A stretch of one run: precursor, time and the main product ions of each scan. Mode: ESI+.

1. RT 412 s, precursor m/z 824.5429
mz                RelativeIntensity
255.2310          3
256.2344          2
595.3317          2
820.5918          3
824.5424          100

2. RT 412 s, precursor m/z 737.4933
mz                RelativeIntensity
507.2787          1
735.4877          100
737.4937          12

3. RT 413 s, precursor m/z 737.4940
mz                RelativeIntensity
507.2789          1
735.4868          100
737.4954          10

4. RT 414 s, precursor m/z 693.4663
mz                RelativeIntensity
463.2511          1
691.4609          100
693.4681          10

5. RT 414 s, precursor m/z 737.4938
mz                RelativeIntensity
735.4873          100
737.4932          10

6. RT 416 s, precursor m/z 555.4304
mz                RelativeIntensity
89.0600           4
133.0854          5
177.1138          1
255.2325          100
256.2352          18
331.1709          1
537.3997          12
538.4031          6
555.4285          6

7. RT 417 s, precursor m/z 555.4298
mz                RelativeIntensity
89.0592           2
133.0859          3
255.2321          100
256.2357          17
257.2390          2
537.4000          13
538.4019          6
555.4294          7

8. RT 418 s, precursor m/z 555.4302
mz                RelativeIntensity
89.0592           3
133.0859          4
177.1130          1
255.2322          100
256.2360          18
257.2409          1
331.1738          1
537.3995          14
538.4042          4
553.3377          1
555.4312          7

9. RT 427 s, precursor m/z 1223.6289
mz                RelativeIntensity
133.1049          11
187.1138          10
212.1507          9
339.8371          8
374.1144          11
395.2250          8
417.2484          12
605.3359          9
687.8638          8
827.1466          11
832.9663          8
858.0168          8
863.4717          8
885.3087          8
897.5734          8
956.2131          9
994.6895          9
1061.7310         8
1103.5640         13
1104.5636         23
1105.1938         8
1144.8126         8
1163.6025         17
1164.6227         9
1165.5996         17
1166.5764         8
1219.6742         15
1223.6252         100

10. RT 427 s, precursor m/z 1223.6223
mz                RelativeIntensity
115.0596          10
163.1142          7
207.1192          9
211.1458          13
215.1772          8
242.2809          8
246.7407          12
261.1648          9
337.2328          10
525.4338          14
528.0051          9
535.4089          8
571.3688          11
617.4368          12
619.3565          7
650.5247          10
667.4886          9
688.7449          9
741.4690          8
803.4866          11
923.5206          9
984.5201          10
1103.5730         28
1104.5842         12
1149.6124         10
1163.6055         18
1188.0541         8
1223.6167         100

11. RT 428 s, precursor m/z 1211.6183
mz                RelativeIntensity
143.0843          9
145.0984          12
183.1174          9
195.1218          10
201.1090          9
257.1465          9
281.2225          9
334.1904          10
345.2880          8
383.2111          9
622.0302          19
631.3836          9
709.4865          9
749.5182          15
791.4641          10
823.5795          9
909.5240          9
1008.5206         10
1040.5461         13
1149.6433         10
1151.5710         15
1152.6692         10
1153.5850         10
1153.6475         9
1179.6013         9
1182.9557         10
1209.6481         52
1211.6187         100

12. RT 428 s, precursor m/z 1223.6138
mz                RelativeIntensity
131.0696          10
175.1537          14
185.1304          12
229.1924          18
281.2140          17
329.2306          9
602.4206          9
623.4000          13
642.4153          9
651.8226          9
675.6887          8
721.5648          10
732.4397          8
744.4285          11
783.5099          8
791.3091          12
863.5174          10
867.5419          14
984.9851          8
1011.3254         9
1043.5643         16
1080.3112         11
1148.5052         9
1162.6241         10
1164.5785         10
1166.6169         11
1221.6152         17
1223.6168         100

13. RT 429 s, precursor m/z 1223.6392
mz                RelativeIntensity
125.0848          48
133.0993          54
166.0887          45
173.1295          57
179.0903          43
209.1291          75
215.1434          43
349.2895          45
445.3636          69
475.0984          55
493.3118          43
624.4647          48
691.5543          46
804.8754          45
898.6064          54
979.5991          45
983.5548          48
1013.5778         51
1043.5494         52
1103.5767         85
1104.5878         84
1139.4263         46
1143.6824         60
1163.6041         100
1165.6406         54
1170.6138         52
1221.3712         57
1221.7852         54

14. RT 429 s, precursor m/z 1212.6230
mz                RelativeIntensity
124.0817          13
131.0855          17
195.1217          18
221.1404          12
329.1511          12
469.3731          12
511.4791          12
531.3644          15
569.2545          12
602.8058          13
714.4089          12
909.5600          14
911.4767          19
912.5198          17
913.5190          23
941.5612          12
1029.5897         17
1089.6088         15
1090.5798         14
1091.5682         32
1150.6483         19
1151.6011         29
1153.6263         17
1187.2747         13
1209.6371         100
1210.6426         52
1211.0299         12
1212.6154         93

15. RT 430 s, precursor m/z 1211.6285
mz                RelativeIntensity
165.9012          5
215.1501          8
267.1815          9
353.2240          7
457.2723          7
851.5120          6
852.4940          5
856.5629          6
897.4819          6
969.5562          6
972.5479          6
1030.5728         7
1031.5905         6
1032.5504         7
1089.5962         6
1091.5977         13
1092.5881         7
1101.1051         5
1131.6537         9
1149.6174         8
1150.6143         7
1151.6101         11
1189.1874         6
1208.6227         8
1208.6768         6
1209.4503         11
1209.6565         34
1211.6136         100

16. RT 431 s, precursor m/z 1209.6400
mz                RelativeIntensity
133.1034          19
138.0990          19
175.1455          20
279.1373          18
351.2626          18
373.2437          16
454.2679          17
729.4794          26
837.8837          17
851.6124          17
911.5014          29
912.5237          22
971.5372          52
1029.5690         21
1031.5654         36
1040.1697         18
1048.9900         18
1087.1741         23
1090.5850         17
1091.5771         64
1092.5988         39
1093.5830         25
1151.5978         80
1152.5947         31
1205.7186         25
1207.6075         29
1207.6663         33
1209.6493         100

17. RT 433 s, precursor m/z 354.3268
mz                RelativeIntensity
75.0268           9
79.0194           8
83.0412           16
93.0390           9
97.1001           17
113.0790          11
114.0804          10
115.0568          11
117.0718          26
131.0877          26
135.0443          10
149.0983          9
159.1083          11
184.8877          11
199.1530          8
233.2252          9
293.1702          8
295.2832          17
303.3074          14
313.2884          36
315.2856          8
331.2614          9
331.3051          100
332.3158          10
338.3417          29
349.3197          10
352.2126          8
354.3220          77

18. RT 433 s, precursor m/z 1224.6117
mz                RelativeIntensity
89.0594           8
133.0868          9
169.0959          13
185.1358          11
209.1071          12
212.1458          10
225.1293          14
306.3568          10
507.3349          9
533.0785          10
621.3941          9
622.2820          10
694.7108          15
749.8147          14
803.4739          12
863.4684          9
872.4649          9
923.4742          9
983.5868          10
992.9854          9
1044.5981         10
1103.5824         31
1163.5974         32
1164.6000         11
1165.6489         11
1180.1732         9
1222.6204         11
1224.6281         100

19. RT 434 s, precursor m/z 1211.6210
mz                RelativeIntensity
147.1299          6
187.1122          8
393.2321          6
474.3029          5
519.3119          5
599.2819          5
674.9283          7
710.4954          10
732.4482          9
811.0942          5
849.5237          6
851.5093          5
911.4894          5
912.1015          5
971.5395          8
1031.5652         16
1089.5920         7
1090.5887         6
1091.3871         5
1091.5824         20
1149.6411         11
1151.6089         9
1152.5997         9
1197.6158         7
1208.6331         5
1209.5664         6
1209.6370         39
1211.6195         100

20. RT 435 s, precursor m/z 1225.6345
mz                RelativeIntensity
133.0857          8
169.0979          8
183.1156          8
195.1192          10
279.2090          7
450.3356          6
539.4258          7
582.3369          6
629.3340          6
983.5439          7
984.5187          6
1043.5571         6
1044.5682         7
1045.5737         8
1047.7766         6
1103.5942         10
1104.6179         9
1163.5967         17
1164.6174         10
1165.5944         8
1165.6718         7
1166.6033         11
1168.4335         7
1188.6255         7
1222.6274         8
1223.6211         100
1224.0913         6
1225.6322         32

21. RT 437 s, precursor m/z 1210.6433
mz                RelativeIntensity
119.0808          23
129.0683          24
133.0897          22
173.1288          43
185.1340          24
223.1479          27
301.2184          22
492.3456          21
554.9022          25
790.4495          27
792.4937          27
851.4989          26
971.5610          39
1031.5645         38
1089.6051         30
1091.5740         73
1092.5756         41
1129.6176         26
1149.6260         44
1150.6031         47
1151.5887         23
1152.6116         33
1153.6061         48
1207.6379         29
1207.6963         37
1208.6848         27
1208.8041         32
1210.6311         100

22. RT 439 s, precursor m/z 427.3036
mz                RelativeIntensity
120.0635          5
120.0819          12
121.0821          10
135.1173          11
144.0771          8
149.1287          5
209.0771          7
279.2329          7
284.8073          6
323.8834          9
324.3212          7
352.2660          6
353.3160          6
360.3708          5
385.3105          6
393.3745          5
407.3006          6
423.1631          8
427.3039          100

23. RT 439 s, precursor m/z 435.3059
mz                RelativeIntensity
89.0622           6
98.9839           100
116.9965          13
134.0961          9
137.1353          6
149.0172          10
151.0230          7
185.0739          4
190.7901          4
193.1630          5
197.2034          5
222.9119          5
227.2001          5
251.0493          6
284.0951          5
285.2032          3
290.2508          4
340.2084          4
353.2464          4
376.2825          5
377.2312          4
377.2722          22
399.3157          4
432.3203          3
432.3488          4
432.8473          7
433.3094          13
435.3091          10

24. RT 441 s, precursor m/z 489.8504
mz                RelativeIntensity
89.0589           16
99.1154           5
133.0876          7
143.0699          6
171.1368          8
188.1030          4
189.2165          6
199.1709          4
201.1166          5
213.1597          6
219.2030          5
233.2208          5
242.1485          4
283.2628          100
284.2701          15
285.2025          4
285.2708          4
371.1803          6
372.1981          7
377.1084          5
377.2079          5
391.2315          5
397.3074          5
414.3291          7
442.2755          5
482.3313          6
487.2925          5
488.3030          18

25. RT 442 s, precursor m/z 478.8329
mz                RelativeIntensity
81.0721           3
83.0842           5
87.0446           7
89.0606           38
95.0843           6
97.0660           3
98.9818           4
102.0685          5
123.1154          3
131.0851          5
146.0964          4
166.0948          5
175.1082          3
177.1103          8
184.0813          3
199.1231          4
210.1174          3
221.1379          3
239.2441          5
283.2640          100
284.2664          22
285.2657          4
310.1959          3
314.6861          4
377.2242          3
415.3554          3
470.3098          7
478.8297          6

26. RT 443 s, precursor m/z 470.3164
mz                RelativeIntensity
81.0682           7
85.0636           6
85.0992           12
86.0459           10
89.0594           7
93.0671           7
133.0909          18
166.0928          7
187.0255          8
196.2091          10
212.9552          7
217.1938          6
221.1410          7
222.1524          6
228.1687          6
232.1254          9
239.2359          25
283.2662          100
284.2654          27
284.8031          7
286.2851          6
347.7715          6
397.2545          7
397.3103          9
407.2729          7
458.8394          11
467.3192          12
470.3164          11

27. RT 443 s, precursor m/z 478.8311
mz                RelativeIntensity
85.1022           12
89.0610           16
109.0991          3
113.1336          3
117.0909          4
133.0832          13
135.0944          3
138.1003          3
144.0807          5
155.0965          7
177.1109          8
178.1227          3
179.1834          3
239.2350          7
254.1448          4
265.1631          4
267.1632          3
270.0689          3
283.2626          100
284.2688          9
285.2668          5
293.2107          4
351.1891          7
353.2089          3
356.9869          4
438.4626          3
444.2838          3
465.3347          3

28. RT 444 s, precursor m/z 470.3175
mz                RelativeIntensity
89.0580           6
123.1227          3
135.1134          3
155.1456          3
155.1846          4
173.0212          2
177.1128          5
179.1751          3
185.0566          4
188.1007          3
239.2375          7
283.2642          100
284.2691          16
285.1180          3
322.3172          5
331.1647          3
340.2211          4
367.7180          4
371.3105          4
377.2182          5
425.3381          3
433.2116          3
450.3645          4
467.2968          5
467.7703          3
468.2993          3
468.3750          4
470.3133          11

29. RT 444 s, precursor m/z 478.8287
mz                RelativeIntensity
81.0690           4
83.0820           4
89.0613           12
98.9886           7
131.0721          4
133.0812          8
135.0988          4
137.1343          4
172.1444          5
175.1477          4
177.1115          9
187.9682          4
199.1378          4
199.1667          5
235.1775          4
239.2406          6
255.2357          15
256.2428          3
283.2034          4
283.2658          100
284.2696          24
395.2226          3
411.2080          4
421.2354          5
427.2589          4
443.3551          3
475.9304          5
477.3059          7

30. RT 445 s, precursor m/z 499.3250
mz                RelativeIntensity
141.1592          1
143.1119          2
175.0970          2
199.1661          2
205.2002          3
210.1146          2
239.2364          2
244.2213          2
256.2393          2
261.2547          3
265.1812          2
283.2647          14
284.2639          4
285.2907          2
291.1716          2
307.2614          2
321.2747          3
336.2366          2
387.1451          2
428.7709          2
441.3178          3
456.2196          2
472.2359          2
472.2961          2
492.3405          2
496.3135          3
497.3463          7
499.3239          100

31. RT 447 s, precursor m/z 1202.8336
mz                RelativeIntensity
89.0584           16
137.0946          12
149.1005          14
149.1388          10
165.0697          11
185.1358          14
207.1136          10
253.2047          10
272.1767          10
309.2325          11
514.7390          11
596.3436          16
601.4125          13
619.3687          16
661.4400          10
664.4904          10
689.3363          12
693.8868          11
761.5274          11
763.5377          11
799.4880          11
894.4704          13
1115.7324         10
1139.5691         11
1140.0896         10
1199.6626         14
1200.8772         14
1202.8379         100

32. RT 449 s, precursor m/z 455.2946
mz                RelativeIntensity
89.0600           4
90.0559           4
95.0842           10
109.1040          9
123.1246          4
133.0837          4
148.9330          4
149.0961          5
180.9170          4
227.2064          4
239.2452          6
246.0490          5
267.1776          5
284.2614          4
285.2500          5
294.1893          5
310.2773          4
332.1012          4
371.1717          6
393.9557          5
435.3050          5
435.4003          4
438.4119          7
452.2849          6
452.8534          4
453.3094          4
453.4164          6
455.2970          100

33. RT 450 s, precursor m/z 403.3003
mz                RelativeIntensity
104.0380          4
120.0801          15
131.0607          6
133.0984          6
142.0648          5
166.0910          4
167.0898          7
229.8872          6
283.2632          100
284.2665          16
353.6767          4
359.3349          4
365.2017          3
384.3256          6
401.2915          4

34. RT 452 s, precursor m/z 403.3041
mz                RelativeIntensity
119.0695          4
120.0806          15
131.0531          5
151.1506          4
166.0876          24
207.1087          5
247.1362          4
255.2271          4
275.9270          3
281.2637          4
283.1555          5
283.2645          100
284.2660          30
285.2709          13
300.1634          4
301.1758          5
302.1655          5
384.3341          4
401.2889          8

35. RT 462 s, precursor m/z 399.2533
mz                RelativeIntensity
83.0872           15
101.0968          16
102.0964          5
125.0001          18
132.1008          17
133.1045          12
143.0098          9
145.1201          6
199.0335          6
199.0745          65
200.0782          14
233.2133          7
244.0973          5
247.8473          6
252.8661          6
255.1354          7
293.7524          5
296.2916          6
299.1631          100
299.2451          8
299.8175          5
300.1622          13
301.1737          6
382.4087          6
397.1201          6
397.2530          9
397.2957          13
399.2557          84

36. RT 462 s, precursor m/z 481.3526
mz                RelativeIntensity
89.0591           4
98.9839           3
149.1362          3
155.0999          3
169.1915          4
177.1085          3
177.1651          4
188.1058          3
219.0801          2
284.1806          2
284.2696          12
285.1831          3
310.2741          4
327.1751          3
341.3336          3
361.3081          3
362.3066          4
382.1933          2
396.2827          3
421.1664          3
423.3015          3
464.3189          3
474.3471          3
478.4289          2
479.2528          2
479.3344          2
479.5170          2
481.3475          100

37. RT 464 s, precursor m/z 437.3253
mz                RelativeIntensity
85.1021           4
98.9836           91
109.0994          4
116.9926          4
139.1120          4
155.0280          4
234.9972          2
235.2393          3
255.2642          4
261.2546          3
284.2627          4
319.3074          3
321.1477          5
323.1499          3
326.2933          4
365.2187          4
378.2693          4
381.3071          4
399.3202          2
416.3812          3
421.2062          4
435.2206          4
435.3133          2
437.3221          100

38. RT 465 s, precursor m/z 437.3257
mz                RelativeIntensity
98.9843           65
103.0819          4
116.9941          4
158.9092          2
168.0822          2
171.1144          2
213.0061          2
235.1075          1
266.2156          2
284.2625          2
325.1243          1
361.2531          2
371.3690          2
421.3548          3
435.2295          2
435.2944          2
435.3683          2
437.3247          100

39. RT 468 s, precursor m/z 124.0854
mz                RelativeIntensity
83.0606           4
124.0856          100

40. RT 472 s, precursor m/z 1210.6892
mz                RelativeIntensity
169.1026          12
175.0993          11
183.1589          12
199.1481          12
511.3130          11
527.4551          13
849.5436          11
967.5972          13
995.1559          11
1029.4937         13
1029.6305         20
1053.6909         21
1055.7059         100
1056.7047         48
1057.7079         19
1089.6633         13
1090.6327         16
1091.1356         11
1149.6328         14
1149.6764         24
1150.6659         11
1151.6674         12
1178.6510         13
1207.1704         18
1207.6782         44
1207.8497         11
1208.7271         16
1210.6852         62

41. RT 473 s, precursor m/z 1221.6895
mz                RelativeIntensity
185.1310          11
186.8752          11
207.2104          12
210.0997          11
311.2931          15
315.2293          15
365.3251          11
495.3813          12
557.4523          11
727.4518          13
736.4471          12
773.3894          11
790.4487          14
846.4687          11
861.5566          11
985.6030          11
1055.7020         58
1056.6887         25
1057.7264         13
1058.6991         13
1070.7035         11
1101.6301         13
1128.6248         13
1159.6235         11
1162.6680         13
1194.0637         11
1219.6219         20
1221.6888         100

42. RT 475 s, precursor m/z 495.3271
mz                RelativeIntensity
89.0618           20
95.0883           4
101.0908          3
127.1474          3
131.0698          3
133.0825          11
144.0766          3
155.1049          4
161.0612          3
172.1478          6
173.1494          3
177.1134          12
219.1254          3
221.1367          4
240.2772          2
243.1507          4
267.2684          4
268.2682          3
282.2741          2
311.2962          89
312.2979          21
313.3047          6
377.2152          3
422.5100          3
451.2235          3
453.7933          3
457.3358          3
495.3207          100

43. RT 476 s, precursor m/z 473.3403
mz                RelativeIntensity
80.0576           6
89.0607           11
98.9823           7
102.0719          7
109.0985          5
111.1178          5
115.1126          5
135.0960          6
137.0601          4
151.1492          4
155.0925          4
171.1400          19
177.1077          9
199.1238          5
221.1397          10
227.2030          11
240.2477          6
267.1814          5
283.1324          4
283.2609          7
292.1027          4
301.2059          7
311.2948          100
312.2947          34
313.3012          6
353.2183          6
470.3630          5
471.3314          20

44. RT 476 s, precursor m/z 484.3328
mz                RelativeIntensity
95.0817           10
117.0881          5
133.0837          10
144.0784          12
155.1776          5
165.1653          6
166.0916          7
173.1541          5
177.1092          5
178.1163          6
217.0996          5
221.1294          6
232.1250          6
253.0253          5
291.2364          6
307.1782          6
311.2953          100
312.2984          19
313.2984          10
337.3302          5
355.3114          5
377.2173          5
378.2146          7
458.2491          8
465.2721          5
481.2695          13
481.3455          28
482.3514          12

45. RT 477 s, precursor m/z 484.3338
mz                RelativeIntensity
85.0997           9
89.0560           8
95.0534           6
97.1037           9
109.1037          7
112.1232          6
123.1204          10
124.0796          7
133.0883          8
144.0767          9
165.0942          6
210.1193          6
214.1525          7
232.1255          10
233.0003          9
249.2077          9
267.2676          17
282.7257          7
311.2151          8
311.2464          11
311.2969          100
312.2965          36
333.1957          6
343.2492          6
344.2379          6
464.3681          6
481.3673          13
482.3501          10

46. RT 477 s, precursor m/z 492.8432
mz                RelativeIntensity
80.0535           7
89.0598           13
91.0740           4
101.0610          6
117.0927          8
124.0810          8
127.0755          5
131.0695          4
145.0903          7
170.0917          5
173.1529          6
175.1488          5
177.1093          19
194.1946          4
221.1319          5
283.2572          5
288.2131          6
297.2758          14
311.2163          6
311.2941          100
312.2850          14
351.7195          6
373.1814          7
417.2995          5
433.3232          8
481.2610          6
487.8148          5
490.3380          6

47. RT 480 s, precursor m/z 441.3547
mz                RelativeIntensity
155.1071          5
233.1022          5
281.2705          5
311.2998          6
371.2126          6
394.3575          5
394.3755          6
398.2879          6
415.1648          7
425.3070          6
439.3333          8
439.4702          5
439.5167          5
441.3503          100

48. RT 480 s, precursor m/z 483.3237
mz                RelativeIntensity
87.0442           21
115.0719          19
117.0804          18
132.0767          31
133.0871          18
147.1128          37
173.1507          24
205.0878          27
229.1431          31
233.1805          30
241.1131          25
309.2032          18
311.2976          100
312.2998          44
313.2644          17
327.1964          23
388.2697          20
427.3390          18
463.4125          26
466.3499          17
471.2916          16
475.5718          15
480.4494          23
480.5072          30
481.2581          25
481.3554          54
481.4013          18
481.5295          43

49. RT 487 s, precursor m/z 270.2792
mz                RelativeIntensity
84.0793           11
85.1031           4
97.1019           9
270.2810          100

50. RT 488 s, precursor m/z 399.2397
mz                RelativeIntensity
84.0880           13
86.0982           21
101.0961          23
102.0955          7
111.0432          7
125.0005          9
133.0821          7
143.0159          14
159.0451          6
189.0958          8
199.0170          9
199.0753          78
200.0862          9
202.8218          7
219.1324          7
241.1258          6
252.1875          5
256.3002          8
296.2979          13
299.1649          100
300.1657          21
311.2988          5
346.2768          7
358.2776          8
365.2303          7
381.3455          5
383.3629          5

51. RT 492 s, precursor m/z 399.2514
mz                RelativeIntensity
83.0887           5
101.0961          23
105.0271          5
109.1016          4
111.0427          6
139.1136          3
143.0126          4
169.0195          8
199.0320          4
199.0711          66
200.0856          4
201.0822          5
226.2758          5
239.0373          10
243.0941          5
255.1338          4
299.1059          3
299.1612          100
299.2791          5
300.1499          17
302.2415          5
363.2116          5
369.2969          5
372.3300          5
396.4210          7
399.2455          72

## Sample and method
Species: Homo sapiens
Instrument: maXis
Study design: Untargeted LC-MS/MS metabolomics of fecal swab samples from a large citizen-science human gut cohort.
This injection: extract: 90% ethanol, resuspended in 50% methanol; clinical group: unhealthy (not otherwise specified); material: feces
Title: AmericanGut3K dataset
Tags: Fecal
